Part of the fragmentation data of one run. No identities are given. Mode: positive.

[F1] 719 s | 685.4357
productMz = [125.0001, 184.0730, 185.0751, 328.0804, 665.4578, 685.4359];
RelativeIntensity = [1, 16, 1, 1, 1, 100];

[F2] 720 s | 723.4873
productMz = [124.9997, 184.0733, 185.0777, 251.0473, 327.0771, 383.1404, 384.1398, 439.2029, 440.2068, 495.2661, 496.2720, 497.2698, 551.3286, 552.3317, 607.3920, 608.3939, 663.4543, 664.4576, 665.4645, 685.4367, 686.4406, 687.4416, 721.5928];
RelativeIntensity = [7, 100, 4, 5, 15, 17, 3, 22, 6, 37, 7, 3, 23, 9, 14, 4, 45, 20, 4, 86, 33, 7, 3];

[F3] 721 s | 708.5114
productMz = [86.0957, 125.0001, 184.0733, 185.0756, 273.0560, 307.1091, 327.0776, 328.0830, 383.1414, 384.1462, 419.2152, 439.2005, 440.2059, 442.2181, 495.2682, 495.3622, 496.2686, 497.2717, 551.3300, 552.3339, 553.3298, 607.3862, 608.3926, 609.3926, 648.4304, 653.4250, 655.4226, 663.3513, 663.4561, 664.4597, 665.4608, 667.4935, 705.5684, 706.4745, 706.5310, 708.5145];
RelativeIntensity = [4, 14, 62, 11, 4, 7, 45, 5, 44, 13, 4, 45, 21, 4, 87, 4, 22, 5, 46, 23, 5, 23, 9, 7, 5, 6, 4, 4, 100, 53, 12, 5, 5, 4, 7, 48];

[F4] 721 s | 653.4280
productMz = [112.9883, 119.0866, 140.9838, 145.0147, 156.9792, 170.9938, 172.9890, 173.0088, 174.9884, 179.0006, 187.0277, 189.0085, 191.0014, 203.0361, 215.0582, 230.0484, 262.0279, 263.2318, 273.0625, 281.2536, 284.0919, 299.2644, 317.2709, 329.1183, 371.1728, 372.1801, 373.1784, 374.1943, 389.1838, 390.1857, 391.1993, 392.1988, 393.1925, 394.1937, 651.4073, 653.4284];
RelativeIntensity = [6, 7, 6, 5, 8, 12, 10, 7, 11, 5, 6, 6, 6, 9, 5, 10, 6, 6, 6, 11, 6, 10, 8, 6, 17, 5, 16, 8, 23, 6, 100, 18, 46, 9, 8, 42];

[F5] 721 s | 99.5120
productMz = [74.9985, 78.9969, 83.9965, 88.0074, 89.0000, 97.0103, 98.0067];
RelativeIntensity = [13, 27, 20, 46, 13, 100, 13];

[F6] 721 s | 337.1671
productMz = [83.0846, 85.0658, 95.0860, 108.0914, 121.1002, 125.1310, 126.1345, 134.9725, 151.1503, 155.1399, 163.0748, 163.1441, 174.9882, 176.0000, 176.9827, 177.1687, 183.0333, 184.0708, 184.9882, 186.0740, 189.0033, 197.9917, 199.0240, 217.0126, 226.9816, 250.2603, 253.0374, 253.0748, 262.8315, 281.1039, 299.0254, 309.1461, 318.2112, 320.2391, 335.1859, 335.2181];
RelativeIntensity = [49, 61, 71, 65, 70, 77, 44, 77, 53, 49, 70, 70, 83, 49, 53, 42, 61, 82, 50, 50, 100, 45, 52, 58, 45, 62, 49, 55, 42, 58, 88, 50, 68, 42, 45, 50];

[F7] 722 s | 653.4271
productMz = [158.9952, 170.9956, 172.9877, 173.0074, 174.9965, 184.9902, 185.0095, 186.9895, 189.0071, 199.0251, 213.0401, 215.0506, 230.0400, 257.0584, 262.0265, 279.2278, 281.2478, 282.2553, 297.2450, 299.2611, 371.1729, 373.1827, 374.1909, 375.1770, 388.2003, 389.1817, 390.1877, 391.1994, 392.2034, 393.1985, 395.1967, 396.2005, 650.4578, 651.4075, 651.4780, 653.4197];
RelativeIntensity = [6, 6, 5, 6, 7, 4, 6, 5, 6, 4, 6, 4, 7, 7, 9, 3, 7, 5, 4, 20, 15, 10, 10, 5, 4, 22, 4, 100, 14, 40, 4, 4, 10, 4, 4, 45];

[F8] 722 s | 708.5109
productMz = [184.0734, 185.0742, 186.0752, 197.0873, 251.0442, 272.0654, 279.2423, 307.1073, 315.1368, 327.0778, 328.0802, 335.2704, 341.1619, 363.1289, 383.1389, 384.1440, 439.2036, 440.2055, 493.2856, 495.2675, 496.2712, 497.2702, 551.3275, 552.3340, 567.4520, 607.3950, 608.3981, 609.3924, 663.4589, 664.3970, 664.4561, 665.4569, 705.3895, 705.5823, 706.5324, 708.5166];
RelativeIntensity = [100, 9, 12, 5, 5, 4, 3, 6, 5, 33, 4, 4, 5, 5, 34, 8, 49, 10, 4, 60, 46, 11, 34, 16, 4, 26, 12, 6, 81, 5, 40, 13, 4, 4, 18, 47];

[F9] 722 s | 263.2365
productMz = [93.0716, 95.0847, 107.0827, 123.1155, 149.1352, 161.1331, 164.9975, 165.1256, 165.1622, 180.1811, 203.1781, 228.8880, 233.9043, 245.2243, 246.2382, 252.9143, 261.2216, 263.2386];
RelativeIntensity = [15, 29, 11, 12, 14, 12, 19, 9, 11, 9, 5, 16, 14, 65, 14, 11, 9, 100];

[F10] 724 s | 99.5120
productMz = [78.9994, 79.9947, 83.9966, 88.0033, 88.0591, 89.0046, 97.0090, 97.9923, 98.0080];
RelativeIntensity = [39, 6, 15, 57, 4, 7, 100, 7, 41];

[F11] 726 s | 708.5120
productMz = [172.9898, 184.0725, 185.0757, 186.0765, 251.0444, 252.0495, 307.1098, 327.0778, 328.0833, 383.1405, 384.1396, 439.1549, 439.2024, 440.2037, 495.1898, 495.2645, 496.2668, 497.2686, 551.3270, 552.3277, 553.3328, 607.3911, 608.3913, 609.3909, 651.4240, 657.4108, 663.4561, 663.6696, 664.4576, 665.4664, 666.4532, 666.4858, 688.4774, 705.5960, 706.5403, 708.5109];
RelativeIntensity = [3, 52, 10, 6, 6, 3, 4, 37, 9, 41, 6, 3, 55, 15, 2, 87, 21, 3, 46, 21, 6, 29, 13, 3, 2, 2, 100, 3, 42, 10, 2, 2, 2, 3, 6, 38];

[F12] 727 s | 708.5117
productMz = [125.0014, 184.0732, 185.0760, 186.0784, 251.0469, 270.8362, 327.0763, 328.0737, 383.0890, 383.1413, 384.1427, 439.2030, 440.2081, 495.2164, 495.2657, 496.2727, 497.2651, 528.4689, 551.3303, 552.3315, 553.3359, 607.3891, 608.4074, 609.3884, 610.4229, 652.4551, 654.4292, 655.4303, 663.4568, 664.4571, 664.5358, 665.4555, 666.4667, 705.6111, 706.5360, 708.5093];
RelativeIntensity = [10, 64, 8, 4, 15, 3, 43, 5, 3, 44, 4, 56, 10, 4, 89, 22, 5, 4, 46, 15, 6, 28, 6, 7, 3, 3, 5, 4, 100, 61, 3, 11, 4, 5, 5, 38];

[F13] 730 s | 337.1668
productMz = [83.0864, 86.0988, 95.0828, 97.1022, 110.1039, 115.9824, 125.0574, 125.0977, 125.1311, 128.1038, 135.0773, 140.9934, 144.0486, 149.1349, 156.1347, 174.9881, 183.0194, 184.0737, 185.0798, 205.0502, 218.8691, 237.1133, 237.2384, 239.0604, 250.2546, 256.0263, 256.2654, 272.7448, 273.1753, 280.1693, 298.0977, 302.6892, 303.3097, 304.8571, 319.2276, 337.1716];
RelativeIntensity = [17, 10, 10, 21, 9, 9, 8, 15, 15, 15, 10, 10, 11, 10, 16, 28, 10, 100, 19, 8, 9, 11, 10, 12, 70, 10, 9, 12, 12, 14, 12, 9, 9, 9, 12, 52];

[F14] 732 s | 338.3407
productMz = [82.0668, 86.0590, 97.1029, 98.9721, 128.1188, 129.0723, 135.1147, 142.1245, 142.9628, 150.0903, 152.9924, 155.0350, 159.0113, 166.0593, 174.9897, 177.0816, 184.0741, 185.0122, 185.0751, 200.8565, 205.0194, 206.1016, 235.0926, 235.1281, 236.2296, 250.2539, 251.2546, 263.2345, 264.2672, 289.1843, 291.8792, 299.9161, 303.3058, 308.1192, 336.7252, 338.3424];
RelativeIntensity = [2, 2, 4, 2, 2, 2, 2, 3, 2, 2, 2, 2, 3, 2, 2, 3, 13, 2, 2, 2, 2, 2, 2, 2, 2, 4, 3, 2, 2, 2, 2, 3, 3, 2, 2, 100];

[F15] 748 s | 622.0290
productMz = [83.0828, 105.0688, 140.0066, 165.9724, 176.1002, 189.0089, 228.9117, 229.0333, 235.0443, 245.9370, 247.9332, 269.9421, 277.0706, 288.9424, 319.2256, 323.2390, 339.2556, 340.2461, 343.1733, 405.3504, 423.2274, 439.3676, 455.9789, 463.4050, 475.9922, 540.0144, 547.2512, 558.0231, 573.3629, 603.5458, 618.4727, 619.4077, 619.4877, 620.3981, 620.4955, 622.0303];
RelativeIntensity = [7, 4, 5, 4, 4, 6, 8, 4, 4, 9, 13, 6, 4, 4, 4, 5, 19, 4, 5, 4, 4, 5, 6, 4, 5, 10, 5, 4, 5, 4, 7, 12, 67, 10, 28, 100];

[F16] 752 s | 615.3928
productMz = [81.0718, 109.0981, 136.0481, 141.0884, 145.0995, 148.9897, 151.0764, 153.0181, 167.0366, 170.9983, 173.1271, 174.9882, 179.0398, 180.0391, 185.0063, 188.9989, 202.9970, 203.0195, 211.0247, 223.0642, 228.9073, 239.0570, 241.0721, 261.2213, 279.2351, 280.2335, 281.1102, 319.2395, 337.1694, 337.2319, 337.9484, 338.1711, 339.1612, 340.1743, 612.4976, 615.3855];
RelativeIntensity = [13, 11, 8, 7, 12, 11, 8, 7, 12, 10, 7, 10, 12, 8, 8, 10, 8, 10, 9, 9, 10, 10, 31, 12, 28, 9, 8, 9, 100, 21, 9, 20, 42, 13, 8, 35];

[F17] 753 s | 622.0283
productMz = [107.0875, 124.0422, 125.9925, 179.1400, 185.9792, 192.9728, 227.9282, 245.9357, 246.9586, 275.1939, 289.9440, 291.1307, 312.9326, 321.2346, 331.9526, 333.9503, 340.1551, 340.2459, 353.9658, 393.9700, 414.9704, 415.9633, 477.9959, 506.4370, 540.0016, 560.0114, 562.5254, 566.3755, 602.4246, 618.3753, 618.4825, 619.2788, 619.4822, 620.4221, 620.4958, 622.0298];
RelativeIntensity = [4, 3, 6, 6, 5, 4, 4, 6, 4, 4, 4, 4, 4, 3, 6, 6, 4, 5, 3, 13, 4, 4, 8, 4, 6, 3, 4, 4, 4, 5, 13, 5, 30, 5, 15, 100];

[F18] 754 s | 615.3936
productMz = [83.0502, 83.0844, 131.0780, 133.0888, 135.1144, 167.0640, 179.0322, 185.0087, 186.0151, 189.0050, 193.1576, 203.0240, 205.0169, 210.1629, 225.0402, 241.0643, 252.0842, 275.1071, 279.2310, 297.1732, 317.2059, 322.1215, 335.1525, 337.1680, 337.2326, 339.1666, 339.2460, 340.1672, 343.1739, 357.1373, 401.2757, 407.2147, 535.4677, 572.3071, 613.3642, 613.4787];
RelativeIntensity = [21, 22, 22, 22, 21, 22, 20, 36, 35, 55, 22, 32, 26, 25, 42, 36, 26, 20, 68, 26, 23, 25, 26, 100, 34, 57, 23, 47, 23, 20, 24, 22, 28, 21, 28, 63];

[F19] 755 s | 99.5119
productMz = [79.0001, 79.9959, 88.0044, 92.9458, 93.9975, 97.0097, 98.0085];
RelativeIntensity = [31, 20, 75, 3, 6, 100, 7];

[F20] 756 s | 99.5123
productMz = [78.9984, 88.0050, 89.0002, 97.0097, 98.0069];
RelativeIntensity = [27, 59, 8, 100, 14];

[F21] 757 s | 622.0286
productMz = [93.0693, 149.9444, 154.9964, 209.0806, 221.1082, 227.9226, 248.9149, 257.0182, 265.9540, 267.9318, 279.2425, 288.9309, 290.9265, 299.2478, 311.9524, 331.9508, 336.9437, 339.1646, 339.2503, 340.2522, 341.1595, 345.1968, 379.4599, 393.9781, 418.1618, 447.3770, 456.0002, 531.3596, 558.0078, 607.5110, 618.4772, 619.4261, 619.4908, 620.4137, 620.4958, 622.0289];
RelativeIntensity = [4, 4, 5, 5, 3, 6, 5, 6, 4, 4, 5, 3, 3, 3, 4, 3, 4, 8, 27, 6, 7, 3, 4, 4, 5, 5, 4, 6, 4, 5, 22, 8, 57, 5, 17, 100];

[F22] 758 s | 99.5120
productMz = [78.9984, 83.9956, 88.0043, 89.0013, 89.9983, 92.9453, 97.0089, 98.0066];
RelativeIntensity = [24, 3, 44, 17, 4, 2, 100, 9];

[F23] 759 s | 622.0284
productMz = [97.1008, 115.0769, 117.0727, 119.0866, 155.1012, 184.0708, 185.9488, 203.0230, 210.9193, 229.9224, 235.0947, 248.9219, 265.9455, 267.2195, 269.2190, 274.9440, 279.2232, 290.9171, 297.2344, 339.2485, 340.2567, 341.1630, 416.9550, 421.2579, 455.7276, 540.0129, 541.0087, 558.0249, 559.4775, 597.3500, 618.3293, 619.4881, 620.4025, 620.4503, 620.5032, 622.0309];
RelativeIntensity = [3, 3, 3, 3, 5, 7, 3, 4, 4, 7, 4, 4, 3, 4, 3, 4, 6, 4, 3, 12, 5, 4, 4, 4, 3, 10, 4, 7, 3, 5, 3, 18, 6, 3, 7, 100];

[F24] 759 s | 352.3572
productMz = [95.0865, 109.0974, 124.9691, 125.0047, 145.9628, 176.9867, 184.0782, 191.0365, 200.8539, 203.0275, 215.0231, 217.9928, 252.0887, 252.2594, 256.2563, 263.2655, 264.2945, 265.0573, 284.2759, 290.0602, 291.2342, 313.1516, 329.2003, 348.4157, 349.8355, 350.1828, 350.2096, 352.3588];
RelativeIntensity = [4, 3, 4, 4, 3, 2, 12, 4, 4, 3, 7, 3, 4, 1, 4, 3, 4, 2, 2, 3, 3, 3, 4, 2, 3, 4, 4, 100];

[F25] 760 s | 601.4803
productMz = [99.0690, 99.0821, 107.0844, 111.1150, 123.1137, 124.0873, 149.0946, 155.0775, 155.1366, 180.0948, 184.0687, 196.9730, 214.0915, 240.1132, 249.0434, 281.2451, 282.2434, 299.2632, 300.1143, 301.2088, 317.2639, 319.2237, 321.2400, 336.2791, 376.2970, 430.2581, 431.3980, 516.9791, 545.5086, 581.4833, 584.5109, 585.5057, 586.4394, 598.3978, 599.4643, 601.4836];
RelativeIntensity = [6, 6, 9, 5, 5, 5, 5, 8, 5, 5, 11, 10, 5, 6, 5, 30, 9, 14, 7, 6, 5, 8, 7, 6, 6, 5, 6, 8, 6, 5, 10, 6, 5, 5, 70, 100];

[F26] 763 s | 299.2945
productMz = [83.0877, 85.1017, 97.0659, 97.0994, 103.0760, 117.0897, 121.1000, 123.0398, 125.1307, 133.1031, 142.1294, 145.1205, 149.1295, 153.1280, 157.9618, 165.1657, 180.1477, 181.0898, 193.1267, 195.1103, 207.1747, 215.1992, 215.8878, 215.9575, 218.8621, 227.0351, 239.0298, 253.9137, 257.2655, 273.9178, 279.2293, 282.2788, 283.0337, 283.1948, 297.2468, 299.2958];
RelativeIntensity = [5, 7, 9, 4, 13, 11, 5, 4, 3, 6, 3, 6, 3, 10, 3, 4, 4, 3, 4, 3, 6, 4, 5, 2, 4, 3, 3, 4, 2, 4, 7, 3, 4, 4, 2, 100];

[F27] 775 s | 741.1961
productMz = [124.9988, 147.0645, 149.0444, 150.0470, 167.0548, 184.0736, 207.0308, 208.0327, 221.0831, 225.0417, 239.0943, 266.9992, 281.0515, 283.0322, 285.0096, 287.0052, 299.0618, 300.0629, 301.0594, 324.9861, 326.9690, 341.0164, 344.9758, 355.0718, 356.0693, 359.0272, 360.0240, 415.0332, 416.0426, 429.0902, 430.0810, 431.0896, 503.1066, 504.1097, 505.1053, 603.5344];
RelativeIntensity = [9, 18, 28, 9, 22, 100, 12, 6, 12, 22, 21, 13, 40, 7, 10, 8, 88, 19, 16, 9, 11, 13, 15, 16, 6, 39, 12, 17, 6, 25, 7, 8, 21, 13, 8, 8];

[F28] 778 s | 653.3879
productMz = [93.0540, 120.1010, 140.0781, 155.0370, 171.0175, 179.0659, 184.0760, 185.0155, 189.0063, 193.0024, 205.1619, 228.0915, 234.1955, 253.0703, 271.1194, 284.1461, 284.2830, 335.1455, 337.1867, 353.1201, 358.1469, 379.2236, 389.2127, 411.2670, 419.2205, 427.2235, 429.3825, 521.2606, 522.3481, 527.2569, 563.4736, 616.3880, 617.4023, 651.3373, 651.7643, 653.3830];
RelativeIntensity = [3, 3, 4, 4, 5, 3, 7, 4, 3, 3, 4, 3, 3, 4, 3, 3, 3, 4, 3, 3, 3, 4, 3, 3, 3, 3, 3, 3, 3, 3, 3, 3, 5, 3, 3, 100];

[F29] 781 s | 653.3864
productMz = [101.0746, 104.1075, 109.0280, 123.0381, 123.9492, 138.0103, 155.0308, 155.1767, 161.0959, 165.1639, 183.0504, 187.1366, 190.9993, 196.0958, 199.0262, 204.0317, 216.0926, 226.0770, 239.1200, 311.2234, 316.1761, 335.2644, 339.1584, 340.1365, 359.1470, 373.3579, 403.1936, 497.5942, 555.2838, 581.2803, 616.3896, 617.3849, 649.6642, 650.4700, 650.7166, 653.3841];
RelativeIntensity = [5, 4, 3, 9, 3, 3, 4, 4, 4, 4, 4, 4, 4, 3, 4, 3, 3, 3, 3, 3, 3, 3, 3, 3, 9, 3, 6, 3, 6, 4, 4, 6, 3, 3, 3, 100];

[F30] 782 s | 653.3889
productMz = [81.0585, 109.0247, 122.0682, 137.1011, 140.0473, 152.0813, 155.0311, 169.0322, 184.9886, 188.1030, 211.0579, 227.0302, 233.0815, 251.1630, 315.1363, 315.1827, 337.1497, 351.1725, 363.3050, 377.1933, 422.2322, 429.3940, 434.1774, 445.1927, 461.6945, 541.2757, 541.6585, 597.3690, 613.3675, 615.3845, 626.3371, 650.5179, 651.3477, 651.3883, 651.5134, 653.3898];
RelativeIntensity = [4, 5, 4, 5, 5, 4, 6, 6, 4, 4, 4, 4, 4, 4, 5, 4, 5, 4, 4, 4, 4, 4, 5, 4, 4, 5, 5, 5, 5, 9, 4, 6, 6, 4, 9, 100];

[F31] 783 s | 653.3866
productMz = [147.0594, 153.0964, 154.9641, 173.1325, 177.9874, 184.0719, 185.0103, 189.0870, 195.8808, 199.0532, 237.1095, 239.0694, 257.0616, 268.0712, 285.0852, 286.1105, 295.0935, 295.1152, 297.2392, 305.1555, 319.2246, 331.0752, 381.1572, 383.3360, 389.0017, 414.3439, 429.3707, 503.2708, 535.1125, 609.4417, 611.3532, 615.3881, 650.3199, 651.3944, 651.4467, 653.3851];
RelativeIntensity = [3, 3, 2, 4, 3, 4, 6, 3, 3, 3, 3, 3, 3, 3, 3, 2, 3, 3, 2, 3, 3, 3, 3, 2, 3, 2, 5, 3, 3, 4, 3, 12, 4, 3, 5, 100];

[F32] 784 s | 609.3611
productMz = [83.0879, 111.0792, 117.0660, 121.1028, 125.1383, 139.0749, 165.0540, 181.0071, 181.0750, 183.0606, 193.0339, 202.0799, 237.1045, 239.0978, 246.2272, 249.2587, 262.2317, 264.1687, 271.1607, 285.0143, 305.2432, 310.1388, 310.2857, 389.9035, 429.3875, 433.3160, 457.1927, 502.4930, 549.4329, 574.4120, 588.5311, 589.5070, 590.3380, 606.4716, 607.4808, 609.3585];
RelativeIntensity = [3, 2, 3, 2, 2, 4, 3, 3, 3, 4, 3, 3, 2, 2, 4, 3, 2, 2, 3, 3, 2, 3, 2, 2, 3, 2, 2, 4, 2, 2, 3, 5, 2, 3, 3, 100];

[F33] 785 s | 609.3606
productMz = [80.9471, 82.0724, 90.0647, 119.0875, 126.1030, 137.0598, 147.1138, 155.0311, 174.0791, 181.1532, 185.0695, 230.0972, 249.1848, 257.1983, 260.1037, 275.0912, 286.1782, 291.1521, 297.1167, 306.2537, 310.3095, 338.3413, 351.1254, 395.4030, 427.1940, 489.2393, 501.4640, 517.2336, 519.4822, 539.2766, 550.5289, 554.2948, 588.5392, 589.5331, 606.4589, 609.3606];
RelativeIntensity = [3, 3, 3, 3, 4, 3, 3, 3, 4, 3, 5, 3, 3, 3, 3, 3, 3, 3, 3, 3, 5, 3, 4, 3, 3, 3, 6, 3, 8, 3, 3, 3, 4, 4, 3, 100];

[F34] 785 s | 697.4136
productMz = [86.0955, 125.0002, 184.0727, 271.1186, 339.2806, 391.2664, 414.3014, 415.3124, 653.4216, 697.4133];
RelativeIntensity = [3, 12, 100, 3, 4, 2, 3, 3, 2, 47];

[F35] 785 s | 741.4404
productMz = [111.1249, 123.1182, 124.9998, 161.8444, 174.0702, 175.0728, 178.1269, 184.0731, 185.0728, 197.0826, 198.2236, 239.0945, 265.1024, 270.1645, 275.0553, 287.0115, 295.0717, 309.1754, 313.0957, 313.2814, 331.0912, 335.2553, 337.2771, 341.1440, 371.3588, 482.2869, 517.1890, 599.4863, 599.5266, 600.5085, 603.5523, 683.4658, 701.1877, 723.3939, 737.4922, 741.4357];
RelativeIntensity = [2, 2, 6, 2, 2, 3, 2, 100, 2, 2, 2, 3, 2, 2, 2, 2, 3, 2, 2, 2, 2, 4, 2, 3, 2, 3, 2, 2, 2, 3, 2, 2, 2, 3, 3, 65];

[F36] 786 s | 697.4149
productMz = [86.0963, 125.0002, 170.0886, 184.0734, 255.1269, 697.4149];
RelativeIntensity = [2, 3, 3, 100, 3, 46];

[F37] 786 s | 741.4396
productMz = [86.0968, 115.0526, 124.9998, 146.0943, 184.0728, 186.0822, 193.1099, 197.0770, 223.0690, 301.0963, 375.2112, 409.1781, 412.2974, 433.2937, 457.2546, 463.3347, 599.5030, 624.4578, 643.4631, 680.4426, 739.5617, 741.4371];
RelativeIntensity = [4, 3, 9, 2, 100, 2, 2, 4, 3, 2, 2, 2, 2, 2, 2, 2, 3, 3, 3, 3, 2, 54];

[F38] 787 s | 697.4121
productMz = [86.0966, 124.9983, 184.0730, 697.4164];
RelativeIntensity = [3, 16, 100, 27];

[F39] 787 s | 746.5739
productMz = [109.1000, 184.0729, 185.0744, 186.0717, 310.3048, 359.2577, 361.2722, 603.5139, 607.5173, 742.4432, 743.3944, 743.4580, 743.5399, 744.5629, 744.6029, 746.5714];
RelativeIntensity = [2, 100, 6, 2, 2, 6, 5, 2, 4, 2, 3, 6, 2, 4, 3, 15];

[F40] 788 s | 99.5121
productMz = [78.9984, 79.9951, 82.0552, 88.0032, 89.0026, 97.0098, 98.0048];
RelativeIntensity = [40, 9, 4, 50, 16, 100, 16];

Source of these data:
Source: Homo sapiens
Instrument: maXis 4G
Preparation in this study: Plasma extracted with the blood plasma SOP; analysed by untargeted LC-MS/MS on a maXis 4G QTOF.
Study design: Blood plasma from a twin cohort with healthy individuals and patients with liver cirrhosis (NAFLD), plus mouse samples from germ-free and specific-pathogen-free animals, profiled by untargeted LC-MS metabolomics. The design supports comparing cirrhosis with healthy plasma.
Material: blood plasma
Clinical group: healthy
Dataset: Nobel twin study blood plasma
Tags: blood, serum, twins, NAFLD, Cirrhosis
Accession: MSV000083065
